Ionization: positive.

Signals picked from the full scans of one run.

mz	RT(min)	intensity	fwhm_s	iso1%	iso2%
443.328	17.61	2.2e1	4	-	-
841.801	17.62	3.9e1	4	-	-
585.511	17.62	2.9e1	3	-	-
547.488	17.62	2.5e1	4	-	-
572.503	17.62	2.4e1	5	-	-
455.314	17.62	1.8e1	4	-	-
821.541	17.63	8.1e1	7	-	-
698.649	17.63	5.0e1	26	-	-
945.830	17.63	3.2e1	3	-	-
701.664	17.63	3.1e1	2	-	-
909.782	17.63	2.9e1	5	-	-
485.259	17.63	2.5e1	6	-	-
326.872	17.63	2.3e1	8	-	-
669.603	17.64	4.1e1	9	-	-
699.634	17.64	3.1e1	4	-	-
681.702	17.64	2.7e1	7	-	-
431.916	17.64	2.1e1	3	-	-
834.715	17.64	1.9e1	3	-	-
802.781	17.65	7.1e1	12	-	-
1006.750	17.65	4.9e1	11	-	-
728.680	17.65	3.6e1	8	-	-
1221.725	17.65	3.4e1	12	-	-
584.498	17.65	2.6e1	5	-	-
520.477	17.65	2.5e1	3	-	-
1113.757	17.65	2.2e1	2	-	-
660.625	17.66	8.0e1	3	-	-
664.647	17.66	7.9e1	5	-	-
616.572	17.66	6.6e1	7	-	-
666.653	17.66	6.3e1	4	-	-
680.664	17.66	6.0e1	6	-	-
714.656	17.66	4.1e1	8	-	-
749.697	17.66	2.7e1	7	-	-
1021.648	17.67	5.4e1	8	-	-
1074.727	17.67	5.4e1	5	-	-
586.531	17.67	3.5e1	4	-	-
1450.730	17.67	3.3e1	8	-	-
1217.771	17.67	3.0e1	4	-	-
555.568	17.67	2.5e1	4	-	-
574.517	17.67	5.8e1	5	-	-
579.549	17.67	4.6e1	7	-	-
730.674	17.67	4.6e1	4	-	-
1210.717	17.67	4.5e1	9	-	-
609.458	17.67	4.0e1	6	-	-
585.500	17.67	2.8e1	5	-	-
533.465	17.67	2.4e1	9	-	-
102.088	17.67	2.1e1	3	-	-
784.694	17.67	2.0e1	4	-	-
499.897	17.67	2.0e1	9	-	-
1110.785	17.68	6.7e1	9	-	-
661.624	17.68	6.0e1	9	-	-
1178.766	17.68	6.0e1	6	-	-
1314.736	17.68	4.3e1	9	47	-
1221.755	17.68	3.8e1	6	76	-
1382.730	17.68	3.4e1	7	-	-
909.795	17.68	2.7e1	2	-	-
496.479	17.68	2.3e1	9	-	-
1042.797	17.69	8.4e1	9	-	-
809.859	17.69	6.4e1	12	-	-
822.521	17.69	5.1e1	5	-	-
732.698	17.69	5.0e1	10	69	-
1013.814	17.69	4.6e1	8	-	-
1246.763	17.69	4.4e1	7	-	-
1217.783	17.69	3.7e1	4	-	-
653.680	17.69	2.9e1	8	-	-
510.491	17.69	2.8e1	3	-	-
907.838	17.69	2.8e1	5	-	-
703.852	17.69	2.5e1	7	-	-
598.832	17.69	2.5e1	9	-	-
1249.724	17.69	2.2e1	4	-	-
673.883	17.70	6.7e1	9	-	-
644.601	17.70	6.7e1	6	-	-
870.771	17.70	5.3e1	8	-	-
637.640	17.70	5.2e1	6	-	-
945.832	17.70	5.2e1	2	-	-
716.672	17.70	5.1e1	8	-	-
1246.743	17.70	4.8e1	5	-	-
588.535	17.70	4.5e1	7	-	-
709.673	17.70	3.9e1	9	-	-
657.594	17.70	3.7e1	3	-	-
640.578	17.70	3.7e1	6	-	-
560.519	17.70	3.6e1	4	-	-
587.527	17.70	3.5e1	4	-	-
294.937	17.70	2.8e1	6	-	-
766.733	17.70	2.8e1	6	-	-
975.797	17.70	2.7e1	5	-	-
739.690	17.70	2.3e1	7	-	-
1045.760	17.70	2.2e1	4	-	-
1182.744	17.70	1.8e1	7	-	-
741.872	17.71	6.8e1	10	-	-
401.929	17.71	5.3e1	5	-	-
1081.802	17.71	4.2e1	8	-	-
1278.697	17.71	3.9e1	9	-	-
563.527	17.71	3.5e1	3	-	-
1222.740	17.71	3.4e1	4	-	-
1414.682	17.71	2.7e1	4	-	-
519.461	17.71	2.7e1	2	-	-
1317.715	17.71	2.1e1	5	-	-
939.783	17.71	2.0e1	4	-	-
1120.818	17.71	1.8e1	4	-	-
688.660	17.72	6.4e1	6	-	-
540.544	17.72	5.9e1	14	-	-
647.621	17.72	5.6e1	5	-	-
538.532	17.72	5.2e1	5	-	-
643.583	17.72	4.7e1	5	-	-
629.559	17.72	4.4e1	9	-	-
1142.714	17.72	3.7e1	4	-	-
197.977	17.72	2.7e1	9	-	-
715.668	17.72	2.2e1	5	-	-
605.897	17.72	6.8e1	12	-	-
617.574	17.72	5.8e1	8	-	-
722.673	17.72	5.2e1	5	-	-
551.526	17.72	4.5e1	9	-	-
710.684	17.72	4.4e1	4	-	-
520.480	17.72	2.7e1	6	-	-
1586.690	17.72	2.0e1	5	-	-
566.555	17.73	7.6e1	7	-	-
596.599	17.73	7.2e1	11	-	-
630.588	17.73	7.1e1	7	-	-
537.908	17.73	5.7e1	11	-	-
1149.803	17.73	3.4e1	9	-	-
773.801	17.73	3.1e1	4	-	-
431.911	17.73	2.7e1	9	-	-
556.568	17.73	2.7e1	5	-	-
740.687	17.73	2.7e1	4	-	-
517.429	17.73	1.9e1	4	-	-
652.649	17.74	8.3e1	9	-	-
674.644	17.74	7.7e1	14	-	-
686.647	17.74	5.8e1	13	-	-
574.528	17.74	5.5e1	6	-	-
581.574	17.74	5.5e1	5	-	-
696.643	17.74	5.4e1	3	-	-
642.585	17.74	5.3e1	11	-	-
938.751	17.74	4.6e1	5	-	-
573.498	17.74	4.2e1	9	-	-
273.166	17.74	4.2e1	6	-	-
575.514	17.74	4.0e1	8	-	-
945.822	17.74	3.9e1	4	-	-
1022.633	17.74	3.6e1	5	-	-
532.482	17.74	2.9e1	5	-	-
625.527	17.74	2.4e1	3	-	-
1106.674	17.74	2.4e1	5	-	-
664.662	17.75	8.4e1	8	-	-
621.445	17.75	6.8e1	4	-	-
614.557	17.75	4.8e1	5	-	-
613.544	17.75	4.0e1	8	-	-
689.649	17.75	3.4e1	5	-	-
977.777	17.75	3.2e1	9	-	-
498.501	17.75	2.3e1	8	-	-
662.646	17.76	7.8e1	6	-	-
690.663	17.76	7.5e1	7	-	-
605.571	17.76	7.0e1	14	-	-
593.571	17.76	6.6e1	11	-	-
568.573	17.76	6.5e1	4	-	-
644.609	17.76	6.1e1	6	-	-
579.557	17.76	5.1e1	3	-	-
682.637	17.76	5.0e1	4	-	-
671.611	17.76	4.6e1	12	-	-
549.509	17.76	3.7e1	7	-	-
546.498	17.76	3.6e1	9	-	-
1074.742	17.76	3.5e1	6	-	-
712.639	17.76	3.4e1	3	-	-
666.819	17.76	3.3e1	4	-	-
523.493	17.76	3.0e1	9	-	-
242.925	17.76	2.3e1	5	-	-
1285.749	17.76	1.8e1	2	-	-
676.661	17.77	7.5e1	3	-	-
702.667	17.77	6.6e1	17	-	-
647.608	17.77	6.6e1	8	-	-
638.656	17.77	6.5e1	3	-	-
672.630	17.77	6.4e1	6	-	-
631.579	17.77	5.9e1	7	-	-
401.937	17.77	5.7e1	13	-	-
656.607	17.77	5.3e1	21	-	-
522.497	17.77	4.6e1	4	-	-
697.634	17.77	3.8e1	5	-	-
537.514	17.77	3.4e1	5	-	-
742.699	17.77	2.9e1	4	-	-
539.526	17.77	2.8e1	8	-	-
559.488	17.77	2.6e1	3	-	-
618.592	17.78	8.5e1	7	-	-
646.618	17.78	8.2e1	12	-	-
554.554	17.78	7.4e1	7	-	-
658.617	17.78	5.9e1	4	-	-
601.530	17.78	4.6e1	9	-	-
627.554	17.78	4.5e1	5	-	-
530.842	17.78	3.7e1	6	-	-
215.128	17.78	2.7e1	9	-	-
903.728	17.78	2.4e1	4	-	-
607.580	17.78	7.2e1	7	-	-
101.071	17.78	5.8e1	8	-	-
567.561	17.78	4.6e1	7	-	-
413.272	17.78	3.4e1	3	-	-
229.141	17.78	2.7e1	6	-	-
571.496	17.78	2.6e1	4	-	-
547.489	17.78	2.5e1	7	-	-
564.548	17.79	7.4e1	10	-	-
603.554	17.79	5.9e1	8	-	-
651.661	17.80	5.6e1	4	-	-
308.889	17.82	8.0e1	2	-	-
375.797	17.82	4.7e1	3	-	-
467.271	17.82	3.1e1	3	-	-
449.265	17.82	2.7e1	3	-	-
137.966	17.83	5.2e1	3	-	-
420.784	17.83	3.0e1	3	-	-
303.883	17.83	8.3e1	4	-	-
183.967	17.83	4.1e1	4	-	-
270.886	17.84	7.0e1	7	-	-
126.964	17.84	3.6e1	9	-	-
283.902	17.84	3.2e1	5	-	-
304.881	17.86	2.1e1	5	-	-
403.806	17.86	1.9e1	6	-	-
526.679	17.87	2.4e1	4	-	-
353.832	17.88	7.6e1	3	-	-
253.907	17.88	7.4e1	4	-	-
413.736	17.88	4.9e1	3	-	-
259.885	17.88	4.8e1	6	-	-
458.736	17.88	4.5e1	6	-	-
372.711	17.88	3.7e1	2	-	-
446.714	17.88	3.2e1	5	45	-
311.822	17.88	2.3e1	4	-	-
215.886	17.88	2.1e1	5	-	-
341.808	17.88	7.9e1	5	-	-
239.888	17.88	7.7e1	4	-	-
396.734	17.88	6.9e1	3	-	-
354.834	17.88	6.7e1	3	-	-
172.957	17.88	5.9e1	4	-	-
397.742	17.88	3.8e1	3	-	-
429.738	17.89	2.8e1	5	-	-
217.864	17.89	2.4e1	3	-	-
131.931	17.90	5.3e1	5	-	-
163.992	17.91	2.1e1	7	-	-
303.881	17.92	7.9e1	6	-	-
112.960	17.92	5.8e1	15	-	-
453.785	17.92	2.9e1	6	-	-
110.520	17.92	2.9e1	14	-	-
199.984	17.92	2.1e1	6	-	-
169.979	17.93	6.5e1	14	-	-
153.984	17.94	3.4e1	3	-	-
405.801	17.94	2.5e1	4	-	-
408.785	17.94	2.5e1	6	-	-
236.949	17.96	3.6e1	4	-	-
155.985	17.96	2.2e1	7	-	-
147.968	17.97	5.5e1	13	-	-
249.387	17.97	2.1e1	3	-	-
262.855	17.97	2.0e1	4	-	-
210.924	17.99	5.8e1	10	-	-
133.971	17.99	2.5e1	10	-	-
410.766	17.99	2.5e1	4	-	-
426.852	17.99	2.0e1	4	-	-
607.657	17.99	1.8e1	4	-	-
171.994	17.99	5.7e1	7	-	-
385.821	18.00	6.6e1	10	-	-
305.861	18.00	5.0e1	4	-	-
139.966	18.00	4.7e1	4	-	-
156.967	18.00	4.1e1	7	-	-
131.972	18.00	2.6e1	7	-	-
125.471	18.00	1.9e1	5	-	-
171.993	18.01	5.4e1	13	-	-
455.771	18.01	2.7e1	8	-	-
412.756	18.01	1.9e1	4	-	-
185.961	18.02	4.8e1	8	-	-
287.891	18.02	3.9e1	6	-	-
125.467	18.02	2.0e1	7	-	-
334.868	18.03	6.1e1	6	-	-
455.757	18.03	2.4e1	4	-	-
309.843	18.04	2.4e1	4	-	-
134.476	18.04	1.9e1	10	-	-
305.866	18.05	4.3e1	3	-	-
223.908	18.05	2.2e1	10	-	-
579.665	18.05	1.8e1	7	-	-
338.843	18.05	4.4e1	7	-	-
125.471	18.05	2.6e1	9	-	-
191.926	18.05	1.9e1	4	-	-
165.447	18.06	4.2e1	19	-	-
117.933	18.06	1.8e1	2	-	-
275.890	18.07	3.2e1	5	-	-
410.770	18.07	2.4e1	7	-	-
131.971	18.07	2.4e1	11	-	-
126.964	18.07	1.8e1	4	-	-
414.743	18.08	5.0e1	12	41	-
145.934	18.09	2.9e1	8	-	-
310.847	18.10	6.3e1	18	-	-
140.962	18.10	2.0e1	3	-	-
259.885	18.11	2.5e1	4	-	-
111.973	18.13	7.6e1	15	-	-
114.964	18.14	6.2e1	6	-	-
147.966	18.14	2.1e1	3	-	-
293.847	18.16	5.8e1	14	-	-
287.888	18.16	5.8e1	13	-	-
223.914	18.16	1.9e1	8	-	-
153.940	18.16	1.9e1	4	-	-
334.869	18.17	4.3e1	7	-	-
143.961	18.21	4.6e1	28	-	-
414.748	18.21	3.9e1	5	-	-
363.796	18.23	2.6e1	5	-	-
263.867	18.26	3.9e1	12	-	-
193.922	18.29	5.8e1	15	-	-
112.958	18.29	3.2e1	7	-	-
117.934	18.29	2.7e1	11	-	-
114.968	18.30	5.5e1	8	-	-
159.967	18.30	3.5e1	17	-	-
145.930	18.32	4.1e1	9	-	-
275.884	18.33	1.9e1	4	-	-
287.893	18.35	3.1e1	3	-	-
182.982	18.38	5.2e1	3	-	-
234.947	18.41	2.0e1	7	-	-
145.928	18.42	4.1e1	13	-	-
408.790	18.42	2.0e1	4	-	-
186.958	18.43	4.3e1	14	-	-
263.866	18.46	3.0e1	2	-	-
310.848	18.47	2.2e1	5	-	-
145.934	18.52	4.1e1	4	-	-
246.868	18.54	3.3e1	7	12	-
142.960	18.56	3.6e1	6	-	-
414.741	18.56	2.1e1	9	-	-
142.965	18.60	3.2e1	6	-	-
114.964	18.61	2.4e1	9	-	-
246.864	18.65	3.0e1	5	-	-
159.967	18.66	2.2e1	12	-	-
145.931	18.67	3.5e1	9	-	-
128.951	18.69	5.3e1	17	-	-
114.969	18.70	1.9e1	5	-	-
135.946	18.71	2.9e1	19	-	-
146.940	18.74	2.8e1	20	-	-
246.860	18.77	2.2e1	12	-	-
139.961	18.78	2.2e1	7	-	-
146.937	18.79	2.1e1	12	-	-
107.952	18.79	2.0e1	19	-	-
258.883	18.83	2.6e1	6	-	-
135.947	18.85	3.1e1	4	-	-
145.933	18.88	4.5e1	14	-	-
128.950	18.89	4.2e1	16	-	-
139.966	18.92	2.7e1	8	-	-
258.884	18.92	2.6e1	9	-	-
100.933	18.93	2.4e1	19	-	-
142.963	18.95	2.3e1	9	-	-
135.945	18.98	3.5e1	25	-	-
143.960	19.00	3.7e1	21	-	-
107.951	19.00	2.2e1	9	-	-
163.940	19.01	2.1e1	7	-	-
118.943	19.04	7.2e1	36	-	-
146.937	19.05	2.4e1	13	-	-
139.962	19.05	2.0e1	8	-	-
193.923	19.06	1.9e1	11	-	-
130.968	19.08	3.5e1	10	-	-
142.966	19.11	2.0e1	13	-	-
143.963	19.19	2.9e1	7	-	-
186.957	19.25	2.4e1	5	-	-
163.942	19.29	2.0e1	9	-	-
143.960	19.34	2.9e1	15	-	-
163.940	19.35	1.9e1	9	-	-
107.950	19.40	2.2e1	15	-	-
145.933	19.41	4.7e1	20	-	-
